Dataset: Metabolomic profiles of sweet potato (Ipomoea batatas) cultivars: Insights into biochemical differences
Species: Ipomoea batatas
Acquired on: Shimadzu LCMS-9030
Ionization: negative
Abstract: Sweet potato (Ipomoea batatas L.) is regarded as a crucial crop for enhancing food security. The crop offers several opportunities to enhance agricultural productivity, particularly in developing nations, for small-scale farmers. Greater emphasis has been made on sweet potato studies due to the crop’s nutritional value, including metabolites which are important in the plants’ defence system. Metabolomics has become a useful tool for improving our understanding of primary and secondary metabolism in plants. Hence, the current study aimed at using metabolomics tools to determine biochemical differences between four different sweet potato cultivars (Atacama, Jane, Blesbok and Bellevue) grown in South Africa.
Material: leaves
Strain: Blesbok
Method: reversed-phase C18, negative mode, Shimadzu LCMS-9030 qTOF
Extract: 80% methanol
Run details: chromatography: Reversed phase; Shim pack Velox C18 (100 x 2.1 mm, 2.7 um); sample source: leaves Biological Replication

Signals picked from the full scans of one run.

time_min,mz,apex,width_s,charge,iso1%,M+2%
3.51,306.2580,1.4e3,5,-,-,-
3.51,697.1187,1.3e3,4,-,-,-
3.51,305.6047,1.3e3,3,-,-,-
3.51,306.3673,1.2e3,5,-,-,-
3.51,225.0612,1.1e3,7,-,-,-
3.51,306.9960,1.1e3,2,-,-,-
3.51,731.1518,9.6e2,4,-,-,-
3.51,305.8691,9.6e2,3,-,-,-
3.51,931.2207,2.3e3,3,1,45,34
3.51,305.2954,2.0e3,4,-,-,-
3.51,306.1756,1.9e3,5,2,38,-
3.51,971.2467,1.7e3,4,-,-,-
3.51,924.2314,1.5e3,3,-,-,-
3.51,305.4617,1.4e3,2,-,-,-
3.51,305.7205,1.3e3,3,-,-,-
3.51,306.2800,1.3e3,4,3,59,-
3.51,477.9547,1.3e3,3,-,-,-
3.51,675.0897,1.2e3,5,-,-,-
3.51,306.1343,1.1e3,3,-,-,-
3.51,909.2177,1.0e3,6,-,-,-
3.52,661.1695,1.7e3,4,-,-,-
3.52,305.7011,1.6e3,2,-,-,-
3.52,305.8465,1.3e3,3,-,-,-
3.52,649.0987,1.2e3,3,-,-,-
3.52,306.3963,9.5e2,6,-,-,-
3.52,353.5940,9.6e2,2,-,-,-
3.52,305.3216,9.3e2,5,-,-,-
3.52,305.3749,1.3e3,3,-,-,-
3.53,305.9679,1.1e3,3,-,-,-
3.53,658.1577,2.3e3,5,-,-,-
3.53,306.1552,1.2e3,5,-,-,-
3.53,306.2991,1.1e3,6,-,-,-
3.53,760.0957,9.4e2,4,-,-,-
3.53,712.0798,9.1e2,4,-,-,-
3.54,451.0609,2.5e3,5,-,-,-
3.54,305.6394,1.6e3,4,-,-,-
3.54,733.1489,1.2e3,2,-,-,-
3.54,626.1456,9.7e2,6,-,-,-
3.54,505.1572,1.7e3,4,-,-,-
3.54,354.2082,1.4e3,5,-,-,-
3.54,306.2381,1.3e3,4,-,-,-
3.54,353.4552,1.1e3,1,-,-,-
3.54,715.1704,9.5e2,2,-,-,-
3.54,785.1541,2.3e3,5,-,-,-
3.54,595.3105,2.0e3,2,-,-,-
3.55,703.1309,1.4e3,5,1,45,-
3.55,730.1703,2.2e3,4,1,56,-
3.55,357.0611,1.6e3,6,-,-,-
3.55,452.0055,9.5e2,5,-,-,-
3.56,335.0780,2.1e3,9,-,-,-
3.56,685.1226,1.3e3,3,-,-,-
3.56,646.1791,3.4e3,6,1,44,-
3.56,353.5147,1.5e3,2,-,-,-
3.56,404.1501,3.6e3,5,1,25,-
3.56,382.1147,3.4e3,5,-,-,-
3.56,305.1938,2.6e3,2,-,-,-
3.56,613.1368,1.0e3,5,-,-,-
3.57,314.0748,1.5e3,5,-,-,-
3.57,737.1394,1.3e3,6,-,-,-
3.57,738.1667,1.1e3,3,-,-,-
3.57,673.1823,2.6e3,4,1,35,-
3.57,336.1090,2.0e3,4,-,-,-
3.57,715.1334,1.9e3,4,1,56,-
3.57,733.1412,1.8e3,3,-,-,-
3.57,666.1474,1.7e3,5,-,-,-
3.57,395.0378,1.2e3,6,-,-,-
3.57,425.0498,9.0e2,4,-,-,-
3.58,269.0821,2.2e3,5,1,25,-
3.58,449.2037,1.6e3,5,-,-,-
3.58,659.2019,1.4e3,3,-,-,-
3.58,677.1554,3.7e3,4,1,45,-
3.58,373.0932,2.3e3,4,-,-,-
3.58,886.2148,1.6e3,9,-,-,-
3.58,353.5550,9.6e2,2,-,-,-
3.58,515.1298,3.1e3,4,-,-,-
3.58,527.0511,2.2e3,4,-,-,-
3.58,836.1854,1.2e3,11,-,-,-
3.58,693.1601,1.1e3,1,-,-,-
3.59,393.0390,2.1e3,5,-,-,-
3.59,359.0771,1.8e3,4,-,-,-
3.59,875.2084,1.5e3,7,-,-,-
3.59,532.2662,1.2e3,2,-,-,-
3.59,547.1100,9.8e2,7,-,-,-
3.59,516.1266,9.4e2,2,-,-,-
3.59,836.3718,9.2e2,3,-,-,-
3.59,385.1515,9.2e2,5,-,-,-
3.59,191.0129,1.9e3,2,-,-,-
3.59,305.1745,1.6e3,3,-,-,-
3.59,763.2440,1.4e3,7,1,52,-
3.59,565.1573,1.2e3,5,-,-,-
3.59,824.2063,2.4e3,4,1,62,-
3.59,892.2035,1.5e3,7,-,-,-
3.59,652.1649,1.5e3,4,-,-,-
3.59,267.0665,1.5e3,4,-,-,-
3.59,679.1638,1.5e3,3,-,-,-
3.59,509.1309,1.4e3,5,-,-,-
3.60,423.1334,1.9e3,5,-,-,-
3.60,872.2252,1.2e3,7,-,-,-
3.60,887.2256,2.7e3,9,1,45,-
3.60,531.2713,1.5e3,5,-,-,-
